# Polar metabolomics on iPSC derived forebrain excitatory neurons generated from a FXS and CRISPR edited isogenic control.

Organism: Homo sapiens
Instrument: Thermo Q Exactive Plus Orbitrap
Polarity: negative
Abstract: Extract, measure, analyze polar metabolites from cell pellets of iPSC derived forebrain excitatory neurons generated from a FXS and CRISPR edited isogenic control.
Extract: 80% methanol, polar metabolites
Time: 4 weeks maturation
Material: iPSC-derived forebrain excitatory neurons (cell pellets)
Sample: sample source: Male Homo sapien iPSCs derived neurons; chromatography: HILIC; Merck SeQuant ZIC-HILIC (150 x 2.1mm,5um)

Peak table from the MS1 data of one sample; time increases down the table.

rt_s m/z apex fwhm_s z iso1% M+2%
425 177.041 8.2e4 29 - - -
425 123.030 8.0e4 6 - - -
425 218.104 8.0e4 46 - - -
425 153.030 7.9e4 9 - - -
425 104.024 7.9e4 6 - - -
425 158.054 7.8e4 55 - - -
425 180.077 7.5e4 49 - - -
425 218.068 7.2e4 43 - - -
425 117.045 6.8e4 6 - - -
425 115.029 6.8e4 22 - - -
425 207.088 6.7e4 20 - - -
425 108.044 6.3e4 82 - - -
425 227.068 6.1e4 5 - - -
425 147.055 5.8e4 27 - - -
425 258.099 5.6e4 13 - - -
425 146.046 5.6e4 16 - - -
425 112.050 5.6e4 19 - - -
425 141.066 5.5e4 13 - - -
425 164.065 5.5e4 6 - - -
425 119.043 5.4e4 17 - - -
425 198.088 5.3e4 17 - - -
425 174.041 5.0e4 24 - - -
425 137.054 4.9e4 9 - - -
425 100.003 4.7e4 13 - - -
425 131.060 4.5e4 16 - - -
425 239.068 4.5e4 7 - - -
425 189.089 4.4e4 7 - - -
425 195.067 4.4e4 9 - - -
425 271.095 4.4e4 17 - - -
425 126.055 4.3e4 49 - - -
425 141.030 4.3e4 13 - - -
425 197.057 4.2e4 27 - - -
425 178.073 4.2e4 7 - - -
425 126.030 4.0e4 7 - - -
425 94.037 3.9e4 27 - - -
425 217.084 3.9e4 7 - - -
425 151.070 3.9e4 16 - - -
425 259.095 3.8e4 10 - - -
425 226.084 3.8e4 7 - - -
425 188.082 3.5e4 7 - - -
425 221.067 3.2e4 6 - - -
425 265.121 3.1e4 4 - - -
427 283.069 3.9e4 14 - - -
428 238.081 6.9e4 15 - - -
430 188.939 4.1e4 14 - - -
430 115.002 4.1e4 6 - - -
430 80.010 3.8e4 19 - - -
430 235.074 3.6e4 6 - - -
430 221.067 3.2e4 4 - - -
431 120.065 5.6e4 13 - - -
431 174.954 3.7e4 13 - - -
433 117.019 1.4e5 4 - - -
433 147.030 8.2e4 20 - - -
433 100.984 7.8e4 101 - - -
433 219.088 5.0e4 14 - - -
433 160.070 4.7e4 13 - - -
433 187.073 4.7e4 13 - - -
433 215.068 4.6e4 16 - - -
433 238.870 3.8e4 9 - - -
433 176.065 3.5e4 6 - - -
433 178.073 3.2e4 12 - - -
433 140.965 3.2e4 9 - - -
434 90.932 5.6e4 22 - - -
434 180.957 5.5e4 17 - - -
434 149.035 5.1e4 14 - - -
434 94.040 4.5e4 23 - - -
434 139.006 4.3e4 10 - - -
434 78.966 3.9e4 19 - - -
434 84.019 3.7e4 16 - - -
434 123.030 3.7e4 14 - - -
434 206.068 3.4e4 6 - - -
434 153.066 3.3e4 6 - - -
436 156.942 7.8e4 19 - - -
436 185.154 4.4e4 20 - - -
437 228.932 8.2e4 20 - - -
437 72.008 3.3e4 6 - - -
438 90.970 2.3e5 84 - - -
438 220.083 5.3e4 4 - - -
438 122.966 5.1e4 22 - - -
438 186.041 3.9e4 9 - - -
438 120.995 3.8e4 13 - - -
438 149.082 3.6e4 12 - - -
438 222.915 3.5e4 16 - - -
438 123.066 3.5e4 6 - - -
438 122.054 3.3e4 19 - - -
438 221.067 3.3e4 4 - - -
438 196.935 3.1e4 7 - - -
440 74.992 8.3e4 27 - - -
440 220.007 6.4e4 10 - - -
440 115.002 3.7e4 12 - - -
440 403.556 3.5e4 12 - - -
440 141.066 3.3e4 12 - - -
441 287.052 1.2e5 13 1 4 -
441 144.066 3.1e4 13 - - -
443 71.012 4.7e4 49 - - -
444 224.013 3.4e4 7 - - -
446 221.997 8.3e4 7 - - -
446 180.925 3.2e4 6 - - -
447 134.864 2.7e5 42 - - -
447 136.862 1.4e5 41 - - -
447 119.946 7.0e4 16 - - -
447 143.035 5.4e4 9 - - -
447 140.918 3.5e4 6 - - -
447 95.060 3.2e4 6 - - -
449 258.982 3.4e4 7 - - -
449 260.980 3.2e4 9 - - -
449 258.837 3.4e4 7 - - -
450 167.020 2.4e5 7 - - -
450 168.835 1.4e5 14 - - -
450 173.008 1.1e5 20 - - -
450 169.833 1.1e5 16 - - -
450 113.023 6.0e4 58 - - -
450 111.008 5.8e4 22 - - -
450 229.072 4.3e4 16 - - -
450 212.057 4.3e4 7 - - -
451 172.829 1.1e5 17 - - -
451 239.105 9.0e4 9 - - -
451 212.883 7.1e4 10 - - -
451 252.884 6.4e4 6 - - -
451 217.072 5.7e4 16 - - -
451 254.882 5.5e4 7 - - -
451 208.985 4.9e4 16 - - -
451 174.828 3.8e4 9 - - -
451 141.030 3.6e4 6 - - -
451 211.001 3.4e4 6 - - -
453 142.998 9.4e4 20 - - -
453 191.019 7.1e4 17 - - -
453 283.030 5.0e4 9 - - -
453 262.996 5.0e4 7 - - -
453 260.998 4.6e4 7 - - -
453 226.012 4.4e4 15 - - -
453 154.927 3.7e4 12 - - -
453 329.153 3.7e4 12 - - -
454 330.919 2.8e5 10 1 22 38
454 209.934 2.1e5 10 - - -
454 276.932 1.9e5 13 - - -
454 245.114 1.1e5 19 - - -
454 212.928 7.2e4 7 - - -
454 257.925 7.0e4 14 - - -
454 182.824 6.7e4 9 - - -
454 135.894 6.6e4 12 - - -
454 236.105 5.0e4 14 - - -
454 74.961 4.1e4 14 - - -
454 315.905 3.8e4 7 - - -
454 222.098 3.2e4 4 - - -
455 239.003 1.2e5 8 - - -
455 311.045 6.8e4 9 - - -
455 295.932 4.3e4 9 - - -
456 258.921 2.4e5 14 - - -
456 336.899 1.6e5 10 1 17 18
456 224.020 1.2e5 7 - - -
456 178.071 1.1e5 9 - - -
456 211.931 7.4e4 12 - - -
456 281.980 7.1e4 9 - - -
456 329.923 6.8e4 10 - - -
456 144.866 6.5e4 26 - - -
456 406.903 6.0e4 9 1 30 -
456 259.921 5.5e4 11 - - -
456 145.061 5.0e4 13 - - -
456 293.935 5.0e4 9 - - -
456 151.039 4.8e4 42 - - -
456 275.963 4.5e4 10 - - -
456 277.931 3.8e4 12 - - -
456 238.007 3.3e4 7 - - -
456 335.902 3.1e4 12 - - -
456 311.912 9.7e4 13 - - -
456 418.113 9.2e4 10 1 14 -
456 354.077 5.8e4 9 - - -
457 233.924 2.0e5 22 - - -
457 110.975 1.3e5 13 - - -
457 140.871 1.2e5 13 - - -
457 204.036 1.0e5 9 - - -
457 155.910 9.4e4 23 - - -
457 110.925 9.0e4 23 - - -
457 253.086 7.0e4 10 - - -
457 417.180 6.9e4 14 - - -
457 201.088 6.6e4 17 - - -
457 232.084 6.5e4 25 - - -
457 138.923 6.0e4 7 - - -
457 220.101 5.6e4 13 - - -
457 283.977 5.3e4 7 - - -
457 275.935 5.1e4 13 - - -
457 234.930 5.1e4 23 - - -
457 212.057 5.0e4 6 - - -
457 146.862 4.0e4 13 - - -
457 182.056 3.8e4 9 - - -
457 362.027 3.7e4 12 - - -
457 107.048 3.4e4 7 - - -
457 225.054 3.1e4 3 - - -
457 363.023 1.2e5 13 1 11 4
459 202.038 2.7e5 9 - - -
459 310.902 2.1e5 20 - - -
459 364.889 1.8e5 20 1 27 40
459 295.097 1.6e5 10 1 7 -
459 259.985 1.6e5 9 1 8 83
459 154.946 1.4e5 26 - - -
459 132.945 1.4e5 20 - - -
459 287.912 1.4e5 15 1 8 48
459 174.946 1.3e5 22 - - -
459 234.921 1.2e5 22 - - -
459 268.902 1.1e5 14 - - -
459 150.886 1.0e5 16 - - -
459 251.107 9.8e4 11 1 7 -
459 152.883 9.8e4 28 - - -
459 252.941 9.5e4 13 - - -
459 137.046 8.8e4 6 - - -
459 82.960 5.0e4 13 - - -
459 156.912 4.8e4 9 - - -
459 179.859 4.0e4 7 - - -
459 396.865 3.6e4 12 1 22 -
459 263.979 3.6e4 7 - - -
459 290.906 3.2e4 13 - - -
459 370.869 1.3e5 19 - - -
460 207.068 2.0e5 22 - - -
460 284.049 1.7e5 14 - - -
460 266.804 8.2e4 22 - - -
460 204.825 5.1e4 10 - - -
460 210.842 5.0e4 25 - - -
460 137.939 4.4e4 19 - - -
460 348.888 4.4e4 20 - - -
460 176.858 4.4e4 23 - - -
460 442.867 4.0e4 17 1 21 -
460 272.795 3.8e4 13 - - -
460 430.836 3.7e4 17 - - -
460 292.892 1.7e5 19 - - -
462 346.891 1.1e5 19 - - -
462 177.859 7.1e4 28 - - -
462 281.107 3.6e4 13 - - -
462 170.101 3.6e4 10 - - -
462 371.868 3.5e4 19 - - -
462 128.071 3.2e4 7 - - -
463 248.054 1.6e5 22 - - -
463 206.071 5.7e4 12 - - -
463 293.891 4.2e4 19 - - -
463 97.972 3.8e4 7 - - -
464 134.942 6.3e4 17 - - -
464 220.083 4.9e4 15 - - -
464 247.061 4.4e4 20 - - -
466 288.877 8.9e4 13 - - -
466 126.902 7.1e4 26 - - -
467 127.050 4.5e4 9 - - -
467 72.992 3.9e4 12 - - -
467 140.975 3.5e4 10 - - -
468 286.880 1.3e5 13 - - -
469 196.064 1.8e5 19 - - -
469 112.998 1.7e5 13 - - -
469 116.034 1.7e5 25 - - -
469 229.084 8.7e4 7 - - -
469 170.046 7.2e4 23 - - -
469 172.051 6.1e4 16 - - -
469 149.035 5.5e4 17 - - -
469 115.029 5.0e4 7 - - -
469 126.030 4.9e4 14 - - -
469 164.057 4.0e4 9 - - -
469 112.014 3.9e4 7 - - -
469 225.055 3.7e4 4 - - -
469 250.085 3.3e4 4 - - -
469 280.096 3.3e4 6 - - -
469 256.095 3.2e4 4 - - -
469 345.080 3.2e4 12 - - -
470 134.882 2.3e5 16 - - -
470 102.018 2.1e5 19 - - -
470 88.003 1.5e5 17 - - -
470 105.018 1.1e5 20 - - -
470 197.957 9.9e4 23 - - -
470 157.907 7.6e4 23 - - -
472 176.056 2.1e5 10 - - -
472 158.081 1.4e5 30 - - -
472 187.097 1.1e5 19 - - -
472 326.065 1.0e5 13 - - -
472 270.798 9.6e4 22 - - -
472 180.859 9.4e4 28 - - -
472 143.053 8.4e4 25 - - -
472 174.860 8.3e4 26 - - -
472 178.858 6.8e4 26 - - -
472 346.879 6.7e4 19 - - -
472 344.110 6.1e4 7 - - -
472 156.029 6.1e4 12 - - -
472 262.784 5.7e4 17 - - -
472 158.054 5.6e4 9 - - -
472 273.974 5.2e4 4 - - -
472 270.899 5.1e4 8 - - -
472 176.082 5.0e4 13 - - -
472 190.062 4.9e4 22 - - -
472 311.902 4.8e4 19 - - -
472 86.939 4.7e4 16 - - -
472 379.115 4.4e4 10 1 16 -
472 227.069 4.3e4 4 - - -
472 112.984 4.2e4 19 - - -
472 264.781 4.2e4 7 - - -
472 348.877 3.5e4 19 - - -
472 267.035 3.3e4 6 - - -
472 251.945 3.2e4 4 - - -
472 248.079 3.2e4 10 - - -
472 260.787 3.2e4 16 - - -
472 236.928 3.1e4 4 - - -
472 268.801 1.2e5 22 - - -
473 209.934 1.8e5 7 - - -
473 227.951 1.4e5 7 - - -
473 247.920 1.3e5 5 - - -
473 119.034 1.2e5 42 - - -
473 175.996 1.1e5 6 - - -
473 218.068 6.5e4 26 - - -
473 215.056 5.7e4 16 - - -
473 180.077 5.0e4 15 - - -
473 153.030 4.6e4 38 - - -
473 206.082 4.4e4 20 - - -
473 254.939 3.6e4 4 - - -
473 328.169 2.2e5 10 1 20 40
473 283.030 1.9e5 7 - - -
473 319.007 1.7e5 7 - - -
473 245.924 1.4e5 5 - - -
473 229.948 7.1e4 7 - - -
473 249.917 5.7e4 4 - - -
473 353.014 4.8e4 9 - - -
473 300.002 4.3e4 14 - - -
473 428.947 3.7e4 9 - - -
473 426.950 3.7e4 9 - - -
475 152.871 2.7e5 9 - - -
475 154.868 1.8e5 13 - - -
475 295.055 1.6e5 10 1 20 52
475 136.891 1.5e5 14 - - -
475 361.007 1.2e5 5 1 10 -
475 169.833 9.7e4 9 - - -
475 160.896 8.2e4 236 - - -
475 197.092 6.9e4 38 - - -
475 321.004 6.2e4 6 - - -
475 329.153 5.9e4 7 - - -
475 355.011 5.5e4 7 - - -
475 171.831 5.3e4 7 - - -
475 370.989 5.2e4 9 - - -
475 222.024 5.1e4 7 1 17 -
475 236.105 5.1e4 13 - - -
475 318.010 5.1e4 6 - - -
475 154.927 4.9e4 6 - - -
475 170.081 4.9e4 12 - - -
475 282.033 4.5e4 6 - - -
475 139.006 4.3e4 33 - - -
475 351.883 3.7e4 7 - - -
475 74.961 3.5e4 6 - - -
475 412.970 3.5e4 7 - - -
475 223.050 3.2e4 3 - - -
475 294.179 5.7e4 13 - - -
475 368.992 5.4e4 9 - - -
475 239.077 4.1e4 12 - - -
476 170.832 2.4e5 13 - - -
476 168.835 1.9e5 12 - - -
476 129.018 1.9e5 40 - - -
476 254.078 1.4e5 14 - - -
476 172.829 1.3e5 12 - - -
476 191.019 1.2e5 9 - - -
476 210.945 1.1e5 10 - - -
476 369.121 7.7e4 10 1 14 -
476 210.088 7.4e4 12 - - -
476 174.828 6.4e4 9 - - -
476 156.066 6.3e4 71 - - -
476 135.894 5.2e4 13 - - -
476 260.980 4.3e4 6 - - -
476 149.023 4.2e4 7 - - -
476 231.088 3.8e4 14 - - -
476 299.025 3.8e4 4 - - -
476 124.039 3.8e4 10 - - -
476 212.057 3.6e4 6 - - -
476 250.093 3.4e4 4 - - -
476 293.010 7.9e4 9 - - -
476 436.096 4.8e4 10 1 21 50
477 199.804 1.7e5 10 - - -
477 99.007 1.3e5 26 - - -
477 311.033 8.9e4 10 1 10 42
477 211.097 6.0e4 35 - - -
477 115.029 5.9e4 17 - - -
477 250.916 5.7e4 9 - - -
477 245.095 5.6e4 10 - - -
477 157.086 5.3e4 56 - - -
477 245.078 5.0e4 6 - - -
477 107.037 4.8e4 7 - - -
477 265.148 4.4e4 16 - - -
477 212.942 4.0e4 6 - - -
477 221.067 3.7e4 12 - - -
477 235.965 3.3e4 4 - - -
479 178.006 2.6e5 14 - - -
479 118.045 1.5e5 17 - - -
479 329.006 1.1e5 9 - - -
479 111.008 7.1e4 40 - - -
479 331.002 6.7e4 11 - - -
479 140.071 6.0e4 19 - - -
479 226.012 5.3e4 13 - - -
479 255.913 4.8e4 9 - - -
479 233.968 4.7e4 10 - - -
479 167.107 4.5e4 29 - - -
479 452.073 3.9e4 12 1 15 35
479 295.007 3.7e4 10 - - -
480 306.100 1.7e5 17 - - -
480 103.998 7.0e4 40 - - -
480 251.918 6.9e4 8 - - -
480 182.046 6.9e4 12 - - -
480 215.093 6.3e4 38 - - -
480 119.946 6.2e4 9 - - -
480 253.915 6.0e4 10 - - -
480 185.154 4.0e4 9 - - -
